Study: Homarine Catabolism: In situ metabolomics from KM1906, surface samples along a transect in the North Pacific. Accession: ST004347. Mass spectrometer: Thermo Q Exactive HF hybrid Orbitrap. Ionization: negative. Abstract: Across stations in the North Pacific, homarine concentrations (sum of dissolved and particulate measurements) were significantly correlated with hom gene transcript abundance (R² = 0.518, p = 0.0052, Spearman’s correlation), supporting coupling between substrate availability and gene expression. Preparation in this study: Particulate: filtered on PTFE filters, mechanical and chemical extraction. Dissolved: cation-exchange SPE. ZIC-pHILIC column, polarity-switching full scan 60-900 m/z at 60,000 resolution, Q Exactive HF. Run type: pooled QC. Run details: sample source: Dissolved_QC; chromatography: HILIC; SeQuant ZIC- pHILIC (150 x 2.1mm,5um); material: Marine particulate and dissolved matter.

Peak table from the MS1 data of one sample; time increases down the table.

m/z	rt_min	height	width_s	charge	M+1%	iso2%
177.078	7.50	7.7e4	9	-	-	-
100.039	7.50	6.2e4	10	-	-	-
149.046	7.50	6.1e4	6	-	-	-
72.992	7.50	5.4e4	28	-	-	-
120.031	7.50	5.1e4	6	-	-	-
72.008	7.50	4.7e4	8	-	-	-
193.050	7.50	4.4e4	7	-	-	-
138.030	7.50	3.3e4	8	-	-	-
136.936	7.51	6.6e4	12	-	-	-
370.869	7.51	4.6e4	9	-	-	-
145.051	7.53	3.0e5	8	-	-	-
120.056	7.53	2.7e5	9	-	-	-
130.040	7.53	2.4e5	8	-	-	-
171.067	7.53	2.0e5	4	-	-	-
116.071	7.53	2.0e5	23	-	-	-
131.036	7.53	1.8e5	6	-	-	-
147.067	7.53	1.3e5	9	-	-	-
163.062	7.53	1.3e5	7	-	-	-
157.051	7.53	1.2e5	10	-	-	-
146.072	7.53	1.2e5	10	-	-	-
189.078	7.53	8.9e4	14	-	-	-
112.998	7.53	8.0e4	17	-	-	-
90.009	7.53	7.2e4	9	-	-	-
254.907	7.53	4.8e4	8	-	-	-
105.045	7.54	1.9e5	8	-	-	-
118.040	7.54	1.5e5	11	-	-	-
137.035	7.54	8.0e4	14	-	-	-
93.008	7.54	6.7e4	7	-	-	-
94.029	7.54	5.7e4	16	-	-	-
178.072	7.56	3.0e5	19	-	-	-
140.985	7.56	7.2e4	22	-	-	-
162.067	7.57	9.0e4	8	-	-	-
195.052	7.57	7.9e4	16	-	-	-
115.003	7.57	6.3e4	21	-	-	-
187.062	7.57	6.0e4	9	-	-	-
358.881	7.57	4.4e4	15	-	-	-
95.975	7.59	1.4e5	37	-	-	-
131.084	7.59	1.1e5	19	-	-	-
249.970	7.59	5.5e4	13	-	-	-
158.016	7.59	4.6e4	8	-	-	-
214.018	7.60	1.3e5	22	-	-	-
146.097	7.60	6.5e4	17	-	-	-
99.044	7.60	5.7e4	11	-	-	-
63.961	7.60	5.1e4	20	-	-	-
114.935	7.60	4.3e4	7	-	-	-
212.018	7.62	1.3e5	54	-	-	-
88.003	7.62	5.6e4	12	-	-	-
93.020	7.64	7.9e4	14	-	-	-
284.268	7.64	5.3e4	6	-	-	-
91.980	7.64	3.8e4	12	-	-	-
114.019	7.65	2.2e5	11	-	-	-
238.128	7.65	5.4e4	12	-	-	-
117.018	7.67	4.4e4	15	-	-	-
122.975	7.70	6.9e4	59	-	-	-
254.907	7.70	6.0e4	8	-	-	-
346.957	7.71	1.3e5	18	-	-	-
206.163	7.71	6.8e4	25	-	-	-
154.087	7.71	6.6e4	21	-	-	-
196.937	7.71	6.3e4	43	-	-	-
146.965	7.71	5.0e4	10	-	-	-
96.969	7.71	4.1e4	13	-	-	-
171.102	7.71	3.9e4	5	-	-	-
91.029	7.73	3.2e5	6	-	-	-
68.013	7.73	2.7e5	6	-	-	-
92.024	7.73	2.7e5	4	-	-	-
65.013	7.73	2.5e5	6	-	-	-
120.056	7.73	2.1e5	5	-	-	-
136.051	7.73	2.0e5	4	-	-	-
123.056	7.73	1.9e5	6	-	-	-
131.036	7.73	1.9e5	4	-	-	-
157.051	7.73	1.9e5	4	-	-	-
148.051	7.73	1.8e5	5	-	-	-
150.067	7.73	1.8e5	5	-	-	-
134.035	7.73	1.6e5	8	-	-	-
163.062	7.73	1.5e5	4	-	-	-
82.029	7.73	1.5e5	7	-	-	-
110.035	7.73	1.5e5	8	-	-	-
130.040	7.73	1.5e5	4	-	-	-
107.024	7.73	1.4e5	4	-	-	-
159.067	7.73	1.4e5	4	-	-	-
122.035	7.73	1.3e5	7	-	-	-
111.055	7.73	1.1e5	7	-	-	-
138.067	7.73	1.1e5	4	-	-	-
186.078	7.73	1.1e5	4	-	-	-
162.067	7.73	9.2e4	5	-	-	-
272.884	7.73	7.8e4	9	-	-	-
250.037	7.73	4.7e4	12	-	-	-
125.035	7.73	3.9e4	5	-	-	-
61.017	7.74	3.2e5	6	-	-	-
194.973	7.74	1.6e5	13	-	-	-
102.055	7.74	1.4e5	106	-	-	-
283.630	7.74	6.2e4	42	-	-	-
424.935	7.74	5.4e4	8	-	-	-
208.934	7.76	8.2e4	77	-	-	-
234.966	7.76	7.0e4	14	-	-	-
294.904	7.76	6.5e4	15	-	-	-
146.097	7.77	5.3e4	22	-	-	-
227.296	7.79	9.0e4	44	-	-	-
337.907	7.79	5.5e4	9	-	-	-
114.019	7.81	2.4e5	10	-	-	-
